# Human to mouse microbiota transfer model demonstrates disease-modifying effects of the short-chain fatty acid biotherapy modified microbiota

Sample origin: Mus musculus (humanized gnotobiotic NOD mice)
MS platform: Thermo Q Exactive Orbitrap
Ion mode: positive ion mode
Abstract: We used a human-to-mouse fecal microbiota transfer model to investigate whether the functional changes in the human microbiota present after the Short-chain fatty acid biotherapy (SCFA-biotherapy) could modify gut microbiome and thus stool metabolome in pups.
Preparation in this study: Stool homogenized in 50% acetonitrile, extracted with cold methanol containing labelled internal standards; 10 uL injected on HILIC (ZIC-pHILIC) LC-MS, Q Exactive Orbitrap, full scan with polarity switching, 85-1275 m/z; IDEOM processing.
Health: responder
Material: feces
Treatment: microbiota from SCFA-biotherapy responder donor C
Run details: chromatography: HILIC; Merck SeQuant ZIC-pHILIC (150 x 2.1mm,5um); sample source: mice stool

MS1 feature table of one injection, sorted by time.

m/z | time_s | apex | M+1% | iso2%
90.0550 | 829 | 4.3e6 | - | -
383.1203 | 831 | 1.3e6 | - | -
252.0971 | 831 | 1.1e6 | - | -
416.1782 | 831 | 1.1e6 | - | -
403.1945 | 831 | 2.1e6 | - | -
277.1035 | 831 | 1.5e6 | - | -
308.1546 | 831 | 1.4e6 | - | -
121.0687 | 831 | 1.3e6 | - | -
148.0972 | 832 | 2.7e6 | - | -
227.1396 | 832 | 2.3e6 | - | -
294.1062 | 832 | 1.6e6 | - | -
406.1320 | 832 | 1.2e6 | - | -
417.1988 | 833 | 2.8e6 | 23 | -
313.1761 | 833 | 2.7e6 | - | -
173.0927 | 833 | 2.3e6 | - | -
282.1196 | 833 | 1.3e6 | - | -
476.2359 | 833 | 1.1e6 | - | -
132.1022 | 834 | 4.3e6 | - | -
192.0871 | 834 | 2.3e6 | - | -
205.0689 | 835 | 1.8e6 | - | -
257.1252 | 835 | 1.7e6 | - | -
230.1127 | 836 | 3.5e6 | - | -
316.1503 | 836 | 3.4e6 | - | -
178.1079 | 836 | 1.5e6 | - | -
329.1309 | 836 | 1.3e6 | - | -
191.1033 | 836 | 1.2e6 | - | -
250.0927 | 836 | 1.1e6 | - | -
322.1763 | 837 | 4.0e6 | - | -
250.1292 | 837 | 2.7e6 | - | -
312.1557 | 837 | 9.6e5 | - | -
258.1331 | 838 | 1.9e6 | - | -
387.1884 | 838 | 1.3e6 | - | -
229.0821 | 838 | 1.3e6 | - | -
344.1557 | 838 | 1.1e6 | - | -
428.1982 | 838 | 1.1e6 | - | -
325.1391 | 838 | 1.0e6 | - | -
274.1879 | 839 | 4.6e6 | - | -
352.1725 | 839 | 1.5e6 | - | -
226.0826 | 840 | 1.8e6 | - | -
218.1028 | 840 | 1.6e6 | - | -
373.1728 | 841 | 3.1e6 | 17 | -
162.1129 | 841 | 1.5e6 | - | -
86.0601 | 841 | 1.5e6 | - | -
283.1645 | 841 | 1.4e6 | - | -
300.1922 | 841 | 1.2e6 | - | -
319.1627 | 841 | 1.1e6 | - | -
399.7129 | 841 | 1.0e6 | - | -
416.2144 | 842 | 2.5e6 | - | -
292.1665 | 842 | 1.0e6 | - | -
460.2037 | 842 | 9.7e5 | - | -
246.1816 | 843 | 4.0e6 | 18 | -
369.1883 | 843 | 2.1e6 | - | -
208.6112 | 844 | 1.9e6 | - | -
278.0638 | 845 | 2.2e6 | - | -
178.0715 | 845 | 1.7e6 | - | -
261.1447 | 845 | 1.7e6 | - | -
209.0927 | 846 | 3.6e6 | - | -
238.0715 | 846 | 3.5e6 | 17 | -
249.1451 | 846 | 3.0e6 | 11 | -
246.1088 | 846 | 2.1e6 | - | -
188.1034 | 846 | 1.1e6 | - | -
127.1232 | 846 | 1.1e6 | - | -
284.1605 | 846 | 1.0e6 | - | -
192.0661 | 847 | 4.7e6 | 13 | -
236.1134 | 849 | 4.4e6 | 10 | -
361.1831 | 849 | 1.4e6 | - | -
492.2265 | 849 | 1.3e6 | - | -
219.1344 | 850 | 4.7e6 | 10 | -
223.0930 | 850 | 1.1e6 | - | -
382.1973 | 850 | 9.8e5 | - | -
276.1927 | 851 | 2.6e6 | - | -
474.1738 | 851 | 1.7e6 | - | -
341.1021 | 851 | 1.4e6 | - | -
245.0758 | 851 | 1.2e6 | - | -
387.1080 | 851 | 1.1e6 | - | -
313.1374 | 852 | 1.4e6 | - | -
368.1548 | 852 | 1.2e6 | - | -
401.1678 | 852 | 1.0e6 | - | -
232.0821 | 852 | 2.0e6 | - | -
233.0638 | 852 | 1.8e6 | - | -
210.0978 | 852 | 1.2e6 | - | -
343.1497 | 852 | 1.2e6 | - | -
263.0741 | 852 | 1.1e6 | - | -
263.1241 | 853 | 3.7e6 | - | -
189.0875 | 854 | 1.4e6 | - | -
426.1989 | 854 | 1.4e6 | - | -
233.1137 | 855 | 2.8e6 | - | -
321.1294 | 855 | 2.5e6 | - | -
331.0451 | 855 | 1.7e6 | - | -
371.1809 | 855 | 9.9e5 | - | -
315.0805 | 856 | 1.7e6 | - | -
293.0981 | 856 | 1.6e6 | - | -
241.1186 | 856 | 1.6e6 | - | -
254.1502 | 856 | 1.3e6 | - | -
217.0823 | 856 | 1.0e6 | - | -
174.0878 | 857 | 4.3e6 | - | -
271.1289 | 858 | 3.6e6 | - | -
228.0507 | 858 | 3.0e6 | - | -
230.1231 | 858 | 2.8e6 | - | -
354.1663 | 858 | 9.9e5 | - | -
